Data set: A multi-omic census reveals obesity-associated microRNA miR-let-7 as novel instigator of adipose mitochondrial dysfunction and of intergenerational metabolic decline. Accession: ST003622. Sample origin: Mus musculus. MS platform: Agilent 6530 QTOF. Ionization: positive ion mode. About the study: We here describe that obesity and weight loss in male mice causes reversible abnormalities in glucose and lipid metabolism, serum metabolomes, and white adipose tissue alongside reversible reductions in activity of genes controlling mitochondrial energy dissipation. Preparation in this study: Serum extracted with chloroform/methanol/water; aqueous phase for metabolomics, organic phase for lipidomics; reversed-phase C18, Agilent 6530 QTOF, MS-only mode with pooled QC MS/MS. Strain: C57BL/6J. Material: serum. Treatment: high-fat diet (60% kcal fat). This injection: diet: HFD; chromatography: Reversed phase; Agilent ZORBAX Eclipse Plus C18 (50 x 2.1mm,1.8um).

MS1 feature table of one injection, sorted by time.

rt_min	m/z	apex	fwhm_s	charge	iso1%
4.47	90.978	7.7e2	4	-	-
4.47	275.106	2.3e3	2	-	-
4.47	149.116	7.2e2	8	-	-
4.48	405.174	4.2e3	2	-	-
4.48	924.016	1.3e3	18	-	-
4.48	122.964	1.3e3	13	-	-
4.48	204.124	1.1e3	2	-	-
4.48	276.140	1.1e3	2	-	-
4.48	883.286	3.1e3	3	2	62
4.48	883.114	2.3e3	1	3	147
4.48	757.381	2.2e3	4	-	-
4.48	298.126	2.1e3	2	-	-
4.48	757.532	2.0e3	3	-	-
4.48	883.948	1.5e3	3	-	-
4.48	110.014	1.2e3	15	-	-
4.48	188.074	7.5e2	3	-	-
4.49	410.720	3.8e3	3	-	-
4.49	883.621	2.5e3	3	-	-
4.49	223.154	2.2e3	2	-	-
4.49	517.222	1.8e3	2	-	-
4.49	757.390	1.8e3	4	-	-
4.49	245.137	1.7e3	2	-	-
4.49	511.216	1.7e3	2	-	-
4.49	473.255	1.6e3	2	-	-
4.49	757.242	1.6e3	4	-	-
4.49	115.077	1.3e3	6	-	-
4.49	172.956	1.3e3	11	-	-
4.49	240.181	1.3e3	2	-	-
4.49	410.717	4.0e3	2	-	-
4.49	413.196	3.7e3	2	2	38
4.49	140.068	3.3e3	12	-	-
4.49	328.196	1.6e3	3	-	-
4.49	105.038	1.3e3	3	-	-
4.49	171.100	1.3e3	7	-	-
4.49	424.189	1.1e3	2	-	-
4.50	180.066	2.8e3	2	-	-
4.50	757.104	1.1e3	3	-	-
4.50	882.959	9.4e2	4	-	-
4.51	158.962	1.7e3	22	-	-
4.51	1044.430	1.3e3	1	-	-
4.51	329.161	1.0e3	2	-	-
4.51	503.303	9.7e2	2	-	-
4.51	541.263	9.2e2	2	-	-
4.51	100.158	8.2e2	4	-	-
4.51	109.076	7.4e2	6	-	-
4.51	460.277	3.6e3	2	-	-
4.51	194.143	1.4e3	3	-	-
4.51	465.229	1.2e3	2	-	-
4.51	131.929	7.7e2	3	-	-
4.52	254.137	2.2e3	2	-	-
4.52	316.212	1.7e3	2	-	-
4.52	215.243	1.1e3	2	-	-
4.52	159.000	8.6e2	5	-	-
4.52	235.142	8.3e2	3	-	-
4.52	419.314	8.0e2	9	-	-
4.52	207.985	7.0e2	6	-	-
4.52	136.050	1.4e3	6	-	-
4.52	261.135	9.3e2	2	-	-
4.52	514.231	8.4e2	2	-	-
4.53	432.733	2.7e3	2	-	-
4.53	83.062	1.3e3	8	-	-
4.53	504.266	8.8e2	1	-	-
4.53	509.222	8.5e2	2	-	-
4.53	1044.456	7.9e2	1	-	-
4.53	474.255	1.6e3	3	-	-
4.53	167.013	1.5e3	13	-	-
4.53	90.010	1.1e3	3	-	-
4.53	116.977	1.1e3	8	-	-
4.53	199.095	1.0e3	8	-	-
4.54	435.208	2.3e3	2	-	-
4.54	282.099	1.3e3	2	-	-
4.54	775.380	1.8e3	2	1	61
4.54	68.994	9.1e2	10	-	-
4.54	172.959	8.4e2	4	-	-
4.54	555.245	7.7e2	2	-	-
4.55	444.244	3.6e3	2	-	-
4.55	584.274	2.4e3	2	1	60
4.55	982.735	2.3e3	3	2	119
4.55	449.200	2.2e3	2	-	-
4.55	434.194	8.9e2	3	-	-
4.55	223.988	8.8e2	7	-	-
4.55	782.015	7.9e2	2	-	-
4.55	209.076	7.9e2	2	-	-
4.55	990.984	7.8e2	2	-	-
4.55	309.131	6.9e2	2	-	-
4.56	569.314	3.8e3	2	1	29
4.56	982.985	3.0e3	3	2	69
4.56	990.713	8.8e2	3	-	-
4.56	212.120	8.1e2	3	-	-
4.56	990.966	7.1e2	4	2	76
4.56	216.138	3.0e3	2	-	-
4.56	976.992	2.6e3	3	-	-
4.56	780.897	1.1e3	1	-	-
4.56	457.224	8.5e2	2	-	-
4.57	134.029	2.5e3	1	-	-
4.57	781.389	1.5e3	2	-	-
4.57	646.731	1.3e3	2	-	-
4.57	982.479	1.1e3	3	-	-
4.57	781.532	7.4e2	2	-	-
4.57	905.828	3.6e3	3	-	-
4.57	904.830	2.6e3	2	-	-
4.57	504.301	1.6e3	2	-	-
4.58	188.128	4.2e3	2	-	-
4.58	170.117	4.2e3	2	-	-
4.58	754.196	2.4e3	3	-	-
4.58	372.223	1.6e3	4	-	-
4.58	454.745	1.3e3	2	2	52
4.58	646.872	1.0e3	3	-	-
4.58	647.301	9.2e2	2	-	-
4.58	754.184	2.0e3	3	-	-
4.58	924.014	1.2e3	19	-	-
4.58	231.121	1.0e3	3	-	-
4.59	830.439	1.1e3	2	-	-
4.59	154.967	9.1e2	7	-	-
4.59	830.923	8.1e2	2	-	-
4.59	100.156	7.3e2	12	-	-
4.59	578.338	3.8e3	2	1	32
4.59	368.172	1.1e3	2	-	-
4.59	876.439	7.9e2	2	2	83
4.60	583.293	2.2e3	2	-	-
4.60	175.033	1.1e3	3	-	-
4.60	267.046	7.8e2	2	-	-
4.61	116.072	3.8e3	3	-	-
4.61	613.339	2.6e3	2	1	37
4.61	307.031	2.3e3	3	-	-
4.61	158.997	1.1e3	4	-	-
4.61	333.033	8.6e2	3	-	-
4.61	476.763	8.2e2	2	-	-
4.61	301.021	3.9e3	3	-	-
4.61	204.124	3.6e3	2	-	-
4.61	165.091	3.1e3	3	-	-
4.61	316.988	2.9e3	3	-	-
4.61	579.050	2.2e3	2	-	-
4.61	488.271	2.0e3	2	-	-
4.61	77.040	1.9e3	2	-	-
4.61	563.077	1.8e3	1	-	-
4.61	358.011	1.7e3	3	-	-
4.61	493.224	1.3e3	2	-	-
4.61	183.103	1.3e3	4	-	-
4.61	305.041	1.1e3	2	-	-
4.61	167.104	9.1e2	3	-	-
4.62	179.512	1.6e3	2	-	-
4.62	342.044	9.1e2	2	-	-
4.62	714.346	1.7e3	1	-	-
4.62	327.157	1.3e3	2	-	-
4.62	754.681	1.0e3	3	-	-
4.62	733.892	9.0e2	3	2	118
4.62	302.174	8.6e2	2	-	-
4.63	326.159	3.2e3	2	-	-
4.63	172.096	2.7e3	2	-	-
4.63	174.114	1.7e3	1	-	-
4.63	692.371	1.0e3	2	-	-
4.63	297.164	8.0e2	2	-	-
4.63	90.008	7.0e2	2	-	-
4.63	548.329	7.8e2	2	-	-
4.64	652.410	3.9e3	2	1	33
4.64	316.212	3.1e3	3	-	-
4.64	622.366	2.1e3	2	-	-
4.64	319.139	1.9e3	2	-	-
4.64	416.253	8.7e2	3	-	-
4.64	65.019	7.4e2	18	-	-
4.64	195.996	7.2e2	2	-	-
4.65	295.118	2.1e3	2	-	-
4.65	318.184	1.8e3	2	-	-
4.65	475.325	1.6e3	2	-	-
4.65	453.342	1.2e3	1	-	-
4.65	657.362	1.2e3	3	-	-
4.65	336.167	1.0e3	2	-	-
4.65	754.530	9.9e2	2	-	-
4.65	59.061	8.7e2	3	-	-
4.65	88.510	7.8e2	6	-	-
4.65	90.508	7.4e2	11	-	-
4.65	952.445	1.3e3	2	2	101
4.66	627.972	2.0e3	2	3	113
4.66	449.183	1.4e3	2	-	-
4.66	952.456	1.1e3	3	2	121
4.67	81.071	1.9e3	5	-	-
4.67	632.341	1.4e3	1	1	43
4.67	532.293	1.1e3	2	-	-
4.67	734.369	8.8e2	2	-	-
4.67	223.988	8.2e2	7	-	-
4.67	81.070	2.2e3	4	-	-
4.67	654.325	9.0e2	2	-	-
4.68	229.041	3.9e3	8	-	-
4.68	304.212	2.2e3	2	-	-
4.68	102.128	1.2e3	6	-	-
4.68	207.058	1.1e3	4	-	-
4.68	289.027	1.1e3	1	-	-
4.68	208.134	7.9e2	2	-	-
4.68	76.040	3.8e3	2	-	-
4.68	114.067	2.8e3	28	-	-
4.68	1045.538	1.9e3	2	1	68
4.68	357.739	9.0e2	1	-	-
4.68	110.014	7.8e2	6	-	-
4.69	102.014	1.6e3	9	-	-
4.69	101.077	1.5e3	11	-	-
4.69	359.713	1.1e3	2	-	-
4.69	666.390	1.1e3	2	-	-
4.69	389.178	1.0e3	1	-	-
4.69	110.016	1.0e3	7	-	-
